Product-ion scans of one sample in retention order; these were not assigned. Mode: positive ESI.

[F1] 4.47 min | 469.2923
- tall (above 40% of base peak): 261.1085, 467.2611
- medium (10-40%): 121.1024, 136.1157, 173.1329, 185.0952, 203.1396, 227.1355, 267.1580, 352.1568, 391.2555, 435.2945, 437.2755, 466.2449

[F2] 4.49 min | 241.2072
- tall (above 40% of base peak): 105.0332, 163.0749
- medium (10-40%): 164.0779, 205.1565
- short (below 10%): 108.9952, 123.1194, 125.0977, 128.0592, 151.1138, 165.0845, 193.1310, 199.0081, 199.1651, 239.1153

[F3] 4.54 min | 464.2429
- tall (above 40% of base peak): 149.0234, 149.0596, 193.0862, 237.0755, 341.1012
- medium (10-40%): 105.0325, 105.0705, 150.0591, 241.1380, 245.1374, 293.1528, 428.2817, 429.2502, 447.1585

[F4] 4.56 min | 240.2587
- tall (above 40% of base peak): 163.0741
- medium (10-40%): 105.0339, 106.0356, 164.0778
- short (below 10%): 143.0544, 154.1338, 183.1713, 184.1631, 203.1809, 205.1355, 223.1344, 225.1244, 230.1009, 234.0933

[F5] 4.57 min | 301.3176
- tall (above 40% of base peak): 240.2308
- medium (10-40%): 113.0623, 121.1012, 241.2342
- short (below 10%): 110.1022, 111.0808, 135.1246, 181.0384, 207.1023, 228.1065, 239.0045, 241.0869, 267.1899, 295.1510

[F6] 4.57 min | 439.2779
- tall (above 40% of base peak): 95.0824, 103.0523, 107.0836, 119.0847, 153.0914, 211.1005, 211.1334, 222.1540, 250.1608, 333.2321, 405.2458, 424.3175, 436.2823, 437.2508

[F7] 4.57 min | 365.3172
- tall (above 40% of base peak): 110.0709, 138.9839, 167.1062, 172.0802, 195.1116, 211.0872, 262.2162, 307.2836, 309.2140, 321.0983, 327.1047, 327.2629, 329.2226, 363.2168

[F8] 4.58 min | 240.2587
- tall (above 40% of base peak): 163.0748
- medium (10-40%): 105.0334
- short (below 10%): 117.0905, 160.0724, 164.0771, 165.0818, 171.0853, 212.1053

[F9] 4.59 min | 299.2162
- tall (above 40% of base peak): 121.1007, 240.2291
- medium (10-40%): 125.0641, 139.1082, 141.0934, 178.1208, 181.0652, 220.9879, 229.0736, 247.1728, 257.2439, 261.1037, 265.2245, 279.1517

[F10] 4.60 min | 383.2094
- tall (above 40% of base peak): 323.1444
- medium (10-40%): 121.1006, 139.1128, 181.0812, 191.1398, 193.1188, 245.0785, 263.2368, 286.1312, 338.2650, 364.1841, 364.2379, 365.1100, 381.2175

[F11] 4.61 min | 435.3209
- tall (above 40% of base peak): 227.1273, 399.2347, 433.2606
- medium (10-40%): 119.0131, 125.0974, 177.0821, 229.1382, 270.0680, 275.0938, 333.1776, 400.2398, 401.2252, 433.2197, 433.2963

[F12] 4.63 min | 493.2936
- tall (above 40% of base peak): 164.1151, 167.1011, 171.1295, 209.1562, 241.1086, 249.1022, 253.1441, 261.1155, 262.1219, 263.1691, 283.1571, 302.1261, 327.1587, 491.2763

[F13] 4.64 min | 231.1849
- tall (above 40% of base peak): 121.1006, 139.1110, 149.0947
- medium (10-40%): 105.0322, 107.0850, 132.9998, 167.1047, 168.1102, 185.1139, 185.1525, 202.1196, 203.1102, 209.0786, 213.1509

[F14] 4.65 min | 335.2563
- tall (above 40% of base peak): 149.0583, 155.1056, 333.2039
- medium (10-40%): 125.0969, 168.0716, 172.1377, 209.0730, 217.1095, 225.1157, 231.1670, 241.1396, 255.1291, 300.1871, 317.2079

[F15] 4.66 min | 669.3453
- tall (above 40% of base peak): 117.0716, 145.1022, 154.0784, 169.1029, 337.1108, 346.2198, 361.2181, 403.1675, 405.1581, 460.6646, 523.7252, 658.1264, 666.3942
- medium (10-40%): 149.0554

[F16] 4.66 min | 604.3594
- tall (above 40% of base peak): 365.1372
- medium (10-40%): 143.0854, 185.1360, 227.1416, 229.1279, 261.1097, 337.1077, 366.1393, 367.1357, 467.2278, 527.2536
- short (below 10%): 165.0947, 228.1407, 528.2579

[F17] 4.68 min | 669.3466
- tall (above 40% of base peak): 129.0721, 131.0864, 133.0999, 141.0686, 159.1179, 169.0962, 225.1514, 287.1627, 353.1899, 355.1996, 389.2249, 610.2557, 667.3219, 667.3688

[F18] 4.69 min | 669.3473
- tall (above 40% of base peak): 117.0690, 129.0661, 131.0858, 137.0963, 141.0695, 155.0846, 161.1004, 169.1022, 185.1376, 227.1394, 287.1589, 343.1746, 573.1728, 619.4013

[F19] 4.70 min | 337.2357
- tall (above 40% of base peak): 335.2193
- medium (10-40%): 95.0844, 169.1248, 171.1043, 195.0477, 209.1159, 223.0984, 256.1398, 263.0787, 308.1590, 334.2491, 335.1828, 335.3008, 337.2310

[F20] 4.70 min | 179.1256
- tall (above 40% of base peak): 123.0421, 157.0454, 161.0938
- medium (10-40%): 105.0345, 115.0554, 117.0688, 118.0757, 121.0652, 121.1002, 124.0501, 125.0440, 149.0615, 163.1510, 173.0492

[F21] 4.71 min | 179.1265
- tall (above 40% of base peak): 123.0437, 161.0959, 162.0988
- medium (10-40%): 105.0725, 108.0506, 114.9659, 117.0711, 118.0758, 131.1625, 149.0227, 154.0548, 169.0343, 170.0440, 177.0919

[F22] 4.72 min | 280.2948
- tall (above 40% of base peak): 95.0863, 106.0603, 149.0639, 175.1533, 180.1006, 219.2062, 223.2103, 225.1483, 240.0754, 250.2536, 255.9649, 261.1570, 263.1606, 272.1633

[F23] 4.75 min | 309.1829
- tall (above 40% of base peak): 137.0585, 161.0606, 162.0662, 185.0968, 229.0833, 235.0764, 255.1002, 277.1223, 291.1911
- medium (10-40%): 133.0650, 147.0433, 163.0729, 178.0764, 267.1017

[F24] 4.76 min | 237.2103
- tall (above 40% of base peak): 163.0751
- medium (10-40%): 105.0331, 164.0758
- short (below 10%): 105.0705, 128.0637, 143.1020, 151.1566, 152.9513, 177.0901, 186.0704, 187.0617, 191.1768, 208.1022, 219.1065

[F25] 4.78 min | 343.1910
- tall (above 40% of base peak): 105.0328, 163.0752
- medium (10-40%): 164.0798, 240.2296, 307.1837, 309.1964
- short (below 10%): 133.0709, 143.1092, 153.1235, 227.0979, 231.1640, 291.0222, 312.1441, 325.1766

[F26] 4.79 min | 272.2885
- tall (above 40% of base peak): 254.2486
- medium (10-40%): 121.0632, 224.2373, 236.2365, 255.2462
- short (below 10%): 96.0875, 123.1187, 137.1308, 155.1081, 191.0835, 201.1570, 233.1484, 248.1274, 270.1304

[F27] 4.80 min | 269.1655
- tall (above 40% of base peak): 237.1824, 249.1464, 267.1568
- medium (10-40%): 97.1018, 99.0809, 105.0312, 131.0830, 142.1334, 143.0475, 155.0661, 155.1057, 189.0824, 195.1051, 206.1965

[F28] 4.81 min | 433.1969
- tall (above 40% of base peak): 149.1006, 183.0987, 201.1785, 245.1380, 268.1635, 269.0834, 289.0734, 299.0490, 327.0453, 345.0597, 373.0567, 431.1976, 431.2416, 431.2758

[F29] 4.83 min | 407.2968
- tall (above 40% of base peak): 121.0379, 186.0054, 191.1412, 217.1635, 223.8229, 245.1111, 255.1387, 275.1897, 287.1010, 369.1654, 389.2354, 390.2455, 391.2953, 405.2535

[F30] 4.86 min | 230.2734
- tall (above 40% of base peak): 105.0344, 149.0599, 184.0742, 207.0327, 210.1581, 212.2344
- medium (10-40%): 99.0432, 114.9659, 119.9499, 127.0756, 150.0622, 175.0981, 199.0670, 200.0810

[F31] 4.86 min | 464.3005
- tall (above 40% of base peak): 147.1163, 387.2025
- medium (10-40%): 105.0692, 119.0835, 148.1217, 207.1380, 225.1066, 267.1579, 327.1785, 388.2056
- short (below 10%): 225.1504, 291.1901, 345.2399, 389.2175

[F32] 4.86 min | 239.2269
- tall (above 40% of base peak): 163.0762
- medium (10-40%): 105.0333, 164.0777, 211.2060
- short (below 10%): 106.0359, 121.1003, 165.1023, 174.0682

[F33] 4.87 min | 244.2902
- tall (above 40% of base peak): 95.0883, 106.0674, 107.0858, 109.0652, 127.0711, 128.1109, 133.1012, 151.1118, 158.0588, 165.1100, 208.1424, 210.1552, 226.2515, 229.2091

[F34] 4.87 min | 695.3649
- tall (above 40% of base peak): 119.0855, 129.0647, 145.0974, 154.0771, 253.1624, 259.0823, 265.1469, 317.2089, 351.2152, 365.1382, 395.1845, 658.9272, 693.3381, 693.3888

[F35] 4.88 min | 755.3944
- tall (above 40% of base peak): 105.0693, 115.0547, 129.0671, 131.0882, 157.0978, 179.0836, 195.1153, 196.1205, 213.1200, 253.1603, 335.1681, 515.2229, 674.3120, 695.2919

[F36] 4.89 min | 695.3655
- tall (above 40% of base peak): 107.0484, 133.0823, 142.0715, 155.1054, 161.1054, 209.0670, 211.1431, 309.0776, 365.1292, 477.1190, 533.3330, 663.3491, 693.2736, 693.3836

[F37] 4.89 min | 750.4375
- tall (above 40% of base peak): 91.0531, 210.1343, 211.1489, 313.1765, 335.1560, 493.2478, 553.2666, 554.2695, 613.2886, 614.2790
- medium (10-40%): 193.1042, 373.1995, 514.5193, 748.4286

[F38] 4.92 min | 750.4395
- tall (above 40% of base peak): 313.1796, 373.2011, 553.2673, 613.2858, 673.3063
- medium (10-40%): 131.0853, 133.1047, 195.1181, 253.1618, 271.1669, 314.1815, 614.2909, 615.2934, 674.3116

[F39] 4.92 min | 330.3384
- tall (above 40% of base peak): 149.0599
- medium (10-40%): 105.0327, 150.0631, 277.2176, 295.1961
- short (below 10%): 125.0575, 126.0623, 149.1029, 174.9903, 177.0849, 204.0664, 243.9638, 294.2835, 295.2259

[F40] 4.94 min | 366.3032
- tall (above 40% of base peak): 348.2526
- medium (10-40%): 150.0999, 168.1024, 186.1463, 203.1045, 210.1120, 211.1161, 212.1301, 243.0975, 331.1918, 349.2560
- short (below 10%): 124.0810, 162.0862, 335.1295

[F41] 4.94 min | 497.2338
- tall (above 40% of base peak): 261.1079
- medium (10-40%): 143.1053, 181.1241, 262.1127, 323.1860, 445.2991, 479.3050, 494.2707
- short (below 10%): 130.0642, 149.1417, 193.0875, 233.0814, 259.0938, 495.2892

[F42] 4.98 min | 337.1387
- tall (above 40% of base peak): 335.2176
- medium (10-40%): 98.8928, 107.0547, 128.0592, 151.1102, 157.0846, 175.1481, 210.8679, 235.0314, 243.1476, 253.0088, 281.1987, 317.2107, 335.1865

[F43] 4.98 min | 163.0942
- tall (above 40% of base peak): 105.0330
- medium (10-40%): 106.0378
- short (below 10%): 94.8558, 121.1003, 123.0753, 149.9806

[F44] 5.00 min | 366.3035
- tall (above 40% of base peak): 348.2533
- medium (10-40%): 101.0618, 130.0900, 134.0452, 151.1003, 156.0619, 167.1011, 195.0367, 233.1179, 268.1372, 319.1276, 347.1674, 349.2551, 364.2133

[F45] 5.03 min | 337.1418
- tall (above 40% of base peak): 335.2158
- medium (10-40%): 90.9028, 100.0767, 141.1299, 181.1187, 192.1015, 221.1564, 231.1124, 235.1379, 248.1146, 261.0830, 303.1935, 303.2306, 317.2118

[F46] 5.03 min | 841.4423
- tall (above 40% of base peak): 95.0475, 105.0717, 109.0606, 143.0806, 167.0830, 195.1104, 231.1245, 235.1501, 280.1739, 358.2084, 593.3256, 601.2560, 611.7495, 619.1089

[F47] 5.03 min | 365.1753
- tall (above 40% of base peak): 348.2505, 363.2141
- medium (10-40%): 97.0644, 109.0968, 120.0919, 191.1162, 225.1692, 243.0993, 244.1025, 261.1730, 272.1370, 287.1647, 290.1408, 362.2274

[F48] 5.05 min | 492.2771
- tall (above 40% of base peak): 149.0605
- medium (10-40%): 105.0325, 117.0912, 149.0215, 150.0599, 193.0863, 194.0890, 207.0602, 261.1113, 265.1048, 337.1161, 341.0987, 399.1357, 490.3166

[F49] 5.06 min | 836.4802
- tall (above 40% of base peak): 141.0685, 221.1307, 339.1946, 639.3033, 699.3270
- medium (10-40%): 117.0702, 123.0809, 124.0787, 143.0845, 145.0686, 211.1132, 279.1725, 399.2094, 701.3254

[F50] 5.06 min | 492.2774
- tall (above 40% of base peak): 117.0895, 149.0599, 193.0856
- medium (10-40%): 105.0322, 149.0238, 150.0636, 163.0759, 265.1115, 341.1021, 342.1017
- short (below 10%): 194.0923, 211.0930, 261.1108, 266.1083

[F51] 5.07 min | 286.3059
- tall (above 40% of base peak): 268.2627
- medium (10-40%): 169.1240, 211.1306, 227.2057, 238.2533, 269.2666
- short (below 10%): 94.0635, 95.0823, 106.0510, 127.0644, 175.1445, 211.0613, 217.1944, 236.0994

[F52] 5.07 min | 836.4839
- tall (above 40% of base peak): 279.1741, 699.3173, 759.3444
- medium (10-40%): 105.0710, 125.0597, 129.0704, 143.0864, 165.0631, 167.0840, 339.1899, 399.2115, 639.2943, 700.3273, 701.3168

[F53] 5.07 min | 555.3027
- tall (above 40% of base peak): 98.9779, 107.0818, 117.0689, 125.0967, 129.0715, 131.0858, 135.1154, 227.1744, 261.1087, 495.2210, 520.2971, 553.2275, 553.2841
- medium (10-40%): 384.7386

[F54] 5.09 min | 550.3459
- tall (above 40% of base peak): 173.1314, 233.1539, 473.2375
- medium (10-40%): 117.0701, 119.0866, 131.0850, 145.1008, 174.1373, 234.1555, 337.1030, 338.1075, 413.2234, 474.2412, 547.3551

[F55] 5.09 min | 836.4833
- tall (above 40% of base peak): 131.0860, 699.3229, 700.3292
- medium (10-40%): 91.0532, 95.0466, 123.0797, 167.0895, 179.0862, 221.1303, 279.1722, 399.2171, 460.2394, 579.2789, 639.3079

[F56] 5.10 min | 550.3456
- tall (above 40% of base peak): 173.1316, 233.1537, 473.2376
- medium (10-40%): 105.0698, 117.0706, 131.0842, 145.0974, 277.1809, 293.1758, 337.1050, 413.2216, 414.2135, 474.2383, 548.3684

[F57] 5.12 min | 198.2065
- tall (above 40% of base peak): 105.0367, 106.0327, 109.1030, 111.1175, 112.1185, 139.0403, 148.0632, 152.0748, 160.1531, 160.9921, 167.0961, 172.1116, 185.0900, 196.0907

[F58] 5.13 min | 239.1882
- tall (above 40% of base peak): 105.0331, 163.0757
- medium (10-40%): 164.0825
- short (below 10%): 91.0565, 105.0665, 109.1011, 139.9021, 169.0500, 176.1179, 194.1049, 203.2066, 205.0813, 237.0568, 237.2252

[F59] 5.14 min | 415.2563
- tall (above 40% of base peak): 119.0858
- medium (10-40%): 147.0657
- short (below 10%): 103.0507, 105.0681, 109.1032, 120.0876, 135.0818, 210.0862, 222.1364, 231.2185, 257.0738, 281.1313, 296.1017, 395.2541

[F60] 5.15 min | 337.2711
- tall (above 40% of base peak): 335.2152
- medium (10-40%): 112.1164, 134.0660, 139.0755, 139.1177, 174.1077, 199.0615, 232.1052, 241.1323, 245.1453, 291.1581, 308.2466, 321.1770, 328.2100

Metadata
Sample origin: Homo sapiens
Mass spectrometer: maXis
Study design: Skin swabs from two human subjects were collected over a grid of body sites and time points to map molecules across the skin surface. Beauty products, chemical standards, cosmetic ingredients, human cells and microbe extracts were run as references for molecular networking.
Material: skin swab
Data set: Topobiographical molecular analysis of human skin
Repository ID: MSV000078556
